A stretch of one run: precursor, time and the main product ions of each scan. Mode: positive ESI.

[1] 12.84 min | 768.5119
strong, > 20 %: 376.256	377.265	393.286
weak, ≤ 20 %: 339.251	393.400	394.286

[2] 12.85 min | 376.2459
strong, > 20 %: 209.126	292.202	293.188	302.184	303.188	358.245
weak, ≤ 20 %: 208.140	210.123	218.132	219.116	275.177	294.188	359.273

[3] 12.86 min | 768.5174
strong, > 20 %: 376.257	377.264	393.285
weak, ≤ 20 %: 393.409	394.281

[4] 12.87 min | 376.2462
strong, > 20 %: 209.126	292.200	293.184	302.186
weak, ≤ 20 %: 210.121	218.122	219.113	275.176	294.188	303.188	358.250

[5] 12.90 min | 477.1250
strong, > 20 %: 163.038
weak, ≤ 20 %: 97.028	135.041	153.058	164.043	181.056	213.055	325.088	326.097	406.427

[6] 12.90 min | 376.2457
strong, > 20 %: 209.129	292.203	293.189	302.183	303.190
weak, ≤ 20 %: 126.056	191.113	208.171	210.125	218.131	275.172	294.195	358.247

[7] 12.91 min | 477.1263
strong, > 20 %: 163.038
weak, ≤ 20 %: 97.027	153.053	164.041	181.046	307.242	325.092	325.127

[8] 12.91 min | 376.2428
strong, > 20 %: 209.128	292.205	293.187	302.186	303.186
weak, ≤ 20 %: 210.118	219.109	260.765	275.178	276.219	294.194	304.193	358.243	359.252

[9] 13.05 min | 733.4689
strong, > 20 %: 299.201	317.209	318.215	331.227	349.233
weak, ≤ 20 %: 131.104	271.205	289.207	300.202	350.239

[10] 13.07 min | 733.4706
strong, > 20 %: 299.198	317.210	331.226	349.234	350.242
weak, ≤ 20 %: 233.167	271.208	275.172	289.213	300.203	317.338	318.215	332.227	361.113

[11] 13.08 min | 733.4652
strong, > 20 %: 299.200	317.210	318.208	331.223	349.236	350.240
weak, ≤ 20 %: 209.134	229.178	271.203	289.204	300.200	301.231	319.222	332.214	333.243	335.223	398.229	490.390

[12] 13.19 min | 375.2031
strong, > 20 %: 83.050	95.048	175.141	177.121	189.131	199.110	201.134	209.128	210.120	292.195	293.189	302.186	315.196	316.222

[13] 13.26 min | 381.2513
strong, > 20 %: 81.069	93.069	95.086	107.088	109.100	121.101	133.099	135.115	145.101	147.116	149.131	161.134	163.148	201.164	247.172	257.226	267.211	285.223	303.229	304.235
weak, ≤ 20 %: 123.117	233.154

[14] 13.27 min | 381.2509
strong, > 20 %: 81.069	93.069	95.087	107.085	109.100	121.101	135.116	145.100	149.133	161.133	163.147	201.162	247.167	257.227	285.220	303.231	304.236
weak, ≤ 20 %: 105.069	123.116	133.098	147.118	159.116

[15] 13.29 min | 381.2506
strong, > 20 %: 81.069	95.086	107.085	109.100	121.101	135.116	147.115	149.132	163.147	201.165	257.223	285.221	303.230	304.232
weak, ≤ 20 %: 93.070	123.115	133.102	145.101	159.114	161.133	173.129	247.171

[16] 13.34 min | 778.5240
strong, > 20 %: 303.231	304.234
weak, ≤ 20 %: 363.250	381.267	382.265

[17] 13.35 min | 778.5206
strong, > 20 %: 303.232
weak, ≤ 20 %: 304.234	363.253	381.263	398.289

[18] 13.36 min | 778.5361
strong, > 20 %: 303.232	304.234
weak, ≤ 20 %: 363.252	381.264	398.285

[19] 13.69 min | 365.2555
strong, > 20 %: 81.071	83.086	93.070	95.085	107.085	109.101	121.101	123.116	133.101	135.116	147.116	161.133	163.145	189.163	259.244	269.225	287.235	305.247
weak, ≤ 20 %: 67.053	69.071	149.133	199.147

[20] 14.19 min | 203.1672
strong, > 20 %: 67.054	81.069	105.070	109.103	119.084
weak, ≤ 20 %: 69.070	79.053	91.054	93.072	95.087	96.092	107.084	108.088	110.109	121.097	133.105	135.119	147.115

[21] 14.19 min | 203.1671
strong, > 20 %: 67.053	81.070	95.084	105.071	107.085	109.100	119.084	147.114
weak, ≤ 20 %: 69.071	79.057	80.054	91.053	93.069	106.069	110.099	121.101	133.101

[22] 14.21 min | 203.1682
strong, > 20 %: 67.055	81.069	93.069	95.085	105.069	109.101	119.084	147.113
weak, ≤ 20 %: 68.056	69.069	79.049	91.059	103.054	107.086	121.098	133.102	160.120

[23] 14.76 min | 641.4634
strong, > 20 %: 149.132	257.224	303.226
weak, ≤ 20 %: 81.067	95.084	109.100	121.099	123.116	135.118	163.146	175.149	177.160	179.114	193.123	207.143	221.149	233.146	247.171	257.269	267.211	285.239	304.231

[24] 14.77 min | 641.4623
strong, > 20 %: 149.134	303.231	304.232
weak, ≤ 20 %: 81.067	95.088	109.101	121.106	123.116	135.117	150.134	163.152	165.086	177.126	179.103	193.122	207.133	219.138	221.153	247.169	257.227	258.234	285.215

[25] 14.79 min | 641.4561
strong, > 20 %: 149.132	257.223	303.233	304.237
weak, ≤ 20 %: 95.086	109.101	121.104	123.114	135.114	137.132	141.086	163.147	178.175	179.110	193.122	207.159	247.166	258.229	261.200	285.223	286.231	303.320

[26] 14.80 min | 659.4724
strong, > 20 %: 301.217	303.232	304.234
weak, ≤ 20 %: 81.068	95.084	109.100	121.099	144.092	149.133	163.150	177.170	193.122	221.148	248.167	255.224	257.225	285.210	305.239	319.233	321.245	323.233	659.465

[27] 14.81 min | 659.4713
strong, > 20 %: 303.229	319.227
weak, ≤ 20 %: 95.089	107.080	109.100	119.085	121.102	123.113	135.116	149.131	193.120	247.167	255.207	257.227	273.225	285.221	287.231	301.214	304.236	305.232	321.242	605.462

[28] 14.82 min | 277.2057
strong, > 20 %: 67.054	79.055	81.070	91.056	93.069	107.084	121.102	135.114
weak, ≤ 20 %: 69.070	77.037	80.057	83.081	94.076	95.085	97.101	109.099	119.086	133.103	134.110	147.119	149.130	177.166

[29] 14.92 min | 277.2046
strong, > 20 %: 67.054	79.054	81.070	91.055	93.071	107.085	121.100	135.115
weak, ≤ 20 %: 69.070	77.037	83.084	94.074	95.086	97.060	97.105	105.071	109.101	119.084	122.106	133.104	136.117	149.131

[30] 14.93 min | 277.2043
strong, > 20 %: 67.054	79.053	81.069	91.054	93.070	95.086	107.085	121.099	135.115
weak, ≤ 20 %: 69.068	77.037	80.056	83.086	94.075	105.070	108.089	109.101	119.087	129.072	133.098	149.128

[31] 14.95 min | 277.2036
strong, > 20 %: 67.054	77.038	79.054	81.069	91.054	93.070	95.087	107.085	121.100	135.117
weak, ≤ 20 %: 69.070	80.060	83.085	85.060	94.073	105.070	109.101	119.084	122.105	133.099	145.088	147.114

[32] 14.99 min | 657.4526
strong, > 20 %: 303.232	304.237
weak, ≤ 20 %: 107.082	109.102	135.117	149.134	161.135	163.146	179.105	193.117	205.113	207.133	221.151	247.178	261.192	265.211	285.222	301.225	319.222	321.246	605.444	605.522

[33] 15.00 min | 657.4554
strong, > 20 %: 303.232
weak, ≤ 20 %: 81.070	95.087	107.080	109.101	121.101	135.116	149.136	161.134	163.146	193.123	201.167	221.151	233.147	247.173	257.227	285.219	301.215	304.241	305.262	321.238	322.241

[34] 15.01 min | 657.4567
strong, > 20 %: 303.232	304.234
weak, ≤ 20 %: 81.068	93.073	95.089	109.100	121.101	135.115	149.135	163.148	177.164	207.139	221.150	233.147	247.164	257.231	267.207	285.223	301.218	304.285	321.248	657.452

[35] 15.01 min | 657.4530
strong, > 20 %: 303.236
weak, ≤ 20 %: 81.070	91.055	93.068	109.101	123.124	135.120	137.097	149.132	161.129	163.146	167.105	179.107	207.139	221.149	247.165	263.193	285.216	301.215	304.233	320.220	321.239

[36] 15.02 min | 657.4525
strong, > 20 %: 303.230	304.237
weak, ≤ 20 %: 81.068	95.086	109.103	121.101	135.117	149.135	161.133	163.146	179.181	193.128	207.154	219.146	247.162	257.225	263.202	267.211	283.202	285.220	301.211	321.243

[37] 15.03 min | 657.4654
strong, > 20 %: 109.099	303.230	304.240
weak, ≤ 20 %: 121.101	135.115	149.132	161.132	163.149	177.165	193.120	207.136	221.150	247.165	257.231	263.194	267.203	285.218	285.267	286.215	301.221	319.218	321.245

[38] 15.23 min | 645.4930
strong, > 20 %: 305.247	306.250
weak, ≤ 20 %: 95.085	109.102	123.116	141.092	151.146	165.165	259.241	269.224	287.236

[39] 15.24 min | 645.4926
strong, > 20 %: 305.247
weak, ≤ 20 %: 95.085	109.101	123.116	141.091	165.164	259.241	287.236	306.250

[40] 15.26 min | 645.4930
strong, > 20 %: 305.247	306.250
weak, ≤ 20 %: 95.085	109.101	123.116	141.091	151.148	165.164	259.241	287.236

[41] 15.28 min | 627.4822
strong, > 20 %: 305.247	306.250
weak, ≤ 20 %: 81.072	93.067	95.086	109.101	123.118	125.133	141.089	163.149	165.163	189.160	203.187	205.156	209.153	235.165	259.242	269.224	287.234	371.400

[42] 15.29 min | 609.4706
strong, > 20 %: 109.101	305.245	306.251
weak, ≤ 20 %: 81.070	83.087	95.088	123.117	137.132	141.089	149.132	151.148	165.162	167.116	181.120	189.168	203.177	205.157	231.173	259.240	269.234	287.236	288.233

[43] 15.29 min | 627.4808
strong, > 20 %: 305.250
weak, ≤ 20 %: 95.085	109.102	111.113	123.116	137.134	139.074	141.087	149.128	151.149	165.165	169.119	181.126	195.132	203.173	207.136	217.190	235.174	259.236	269.222	287.243	306.258

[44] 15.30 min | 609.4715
strong, > 20 %: 95.085	109.100	305.246	306.246
weak, ≤ 20 %: 82.085	96.089	97.102	123.118	141.096	149.132	151.148	163.145	165.160	167.108	177.162	181.123	221.155	249.211	259.242	260.240	269.237	287.234

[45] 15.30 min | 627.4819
strong, > 20 %: 305.245	306.250
weak, ≤ 20 %: 81.071	95.084	97.100	109.100	123.116	137.130	141.095	151.147	165.163	169.122	195.133	231.173	235.160	249.196	259.241	269.224	270.239	287.235	288.234	307.247

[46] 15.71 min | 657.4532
strong, > 20 %: 303.229	304.237
weak, ≤ 20 %: 95.085	109.101	121.120	135.118	159.113	181.122	193.120	207.141	221.157	233.150	247.163	255.216	257.223	283.207	285.217	301.208	301.251	302.206	319.194	321.238

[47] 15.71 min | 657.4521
strong, > 20 %: 303.230	304.233
weak, ≤ 20 %: 95.086	109.103	121.099	123.116	135.119	137.145	149.129	159.119	161.129	163.141	175.146	207.138	219.139	247.162	257.223	285.224	301.219	305.239	321.242	657.447

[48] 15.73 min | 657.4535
strong, > 20 %: 303.233
weak, ≤ 20 %: 95.085	97.106	109.100	121.095	135.114	149.132	163.146	167.107	179.115	193.119	201.171	233.151	247.168	248.182	283.207	285.223	301.210	304.236	319.221	321.242	657.456

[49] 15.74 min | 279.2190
strong, > 20 %: 67.054	81.069	95.085	109.100
weak, ≤ 20 %: 65.087	66.046	79.053	82.070	83.089	91.053	93.075	96.087	97.077	107.086	123.113	131.086	135.118	149.138

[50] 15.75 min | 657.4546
strong, > 20 %: 303.229
weak, ≤ 20 %: 95.084	107.087	109.099	123.115	135.117	137.129	149.134	161.132	163.147	193.121	217.192	219.132	247.172	257.224	261.182	285.225	301.216	302.216	304.238	319.239	321.247

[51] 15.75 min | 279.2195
strong, > 20 %: 67.054	81.069	95.086	109.101
weak, ≤ 20 %: 68.060	69.069	77.036	79.054	82.073	83.088	93.069	96.089	105.068	107.084	117.070	119.085	121.099	123.116	131.083	137.130	145.101	149.131

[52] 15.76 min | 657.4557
strong, > 20 %: 109.102	303.231	304.230
weak, ≤ 20 %: 121.102	133.100	135.117	137.129	149.132	153.088	161.133	163.149	181.119	193.119	207.135	213.158	257.232	267.230	285.220	301.212	319.227	321.237	657.458

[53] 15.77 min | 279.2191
strong, > 20 %: 67.054	81.069	95.085	109.100
weak, ≤ 20 %: 65.038	68.058	69.071	79.055	82.073	83.084	93.071	96.090	107.083	121.101	123.117	133.103	135.117	149.129

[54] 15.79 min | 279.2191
strong, > 20 %: 67.054	81.070	95.086	109.101
weak, ≤ 20 %: 68.056	69.070	79.053	82.071	83.085	91.054	93.069	107.085	121.100	123.116	131.088	135.119	145.101	149.126	173.135

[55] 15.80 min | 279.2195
strong, > 20 %: 67.054	81.069	95.085
weak, ≤ 20 %: 65.037	69.070	79.054	83.088	93.069	96.088	107.087	109.101	121.102	123.115	135.119	137.133	149.131

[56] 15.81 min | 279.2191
strong, > 20 %: 67.054	81.070	95.086	109.100
weak, ≤ 20 %: 65.038	68.057	69.069	79.054	82.073	83.084	91.054	93.070	96.090	107.085	121.101	123.118	135.115	137.132	149.132

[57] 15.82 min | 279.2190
strong, > 20 %: 67.054	81.070	95.085	109.101
weak, ≤ 20 %: 69.070	79.053	82.072	83.086	93.070	96.090	107.084	121.100	123.116	135.116	137.131	149.130

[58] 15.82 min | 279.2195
strong, > 20 %: 67.054	81.070	95.085	109.101
weak, ≤ 20 %: 65.037	68.061	69.068	79.053	82.072	93.070	96.089	107.086	121.099	123.115	131.084	135.116	137.133	149.135

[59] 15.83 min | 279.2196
strong, > 20 %: 67.054	81.070	95.086	109.101
weak, ≤ 20 %: 68.056	69.069	79.053	82.074	91.052	93.069	96.088	107.086	121.101	123.116	131.087	135.114	137.132

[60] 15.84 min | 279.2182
strong, > 20 %: 67.054	81.070	95.085	109.101
weak, ≤ 20 %: 69.068	79.054	82.072	83.084	93.071	96.090	105.068	107.083	121.101	123.116	131.085	135.116	149.133	159.117

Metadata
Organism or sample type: Eremophila fraseri
Acquired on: micrOTOF-Q II
Preparation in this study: Leaf material extracted (weight normalised), 50% acetonitrile extract, LC-MS/MS on micrOTOF-Q II, used for feature-based molecular networking.
Sample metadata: setting: eremean; material: leaf extract; phylogenetic clade: h11
Data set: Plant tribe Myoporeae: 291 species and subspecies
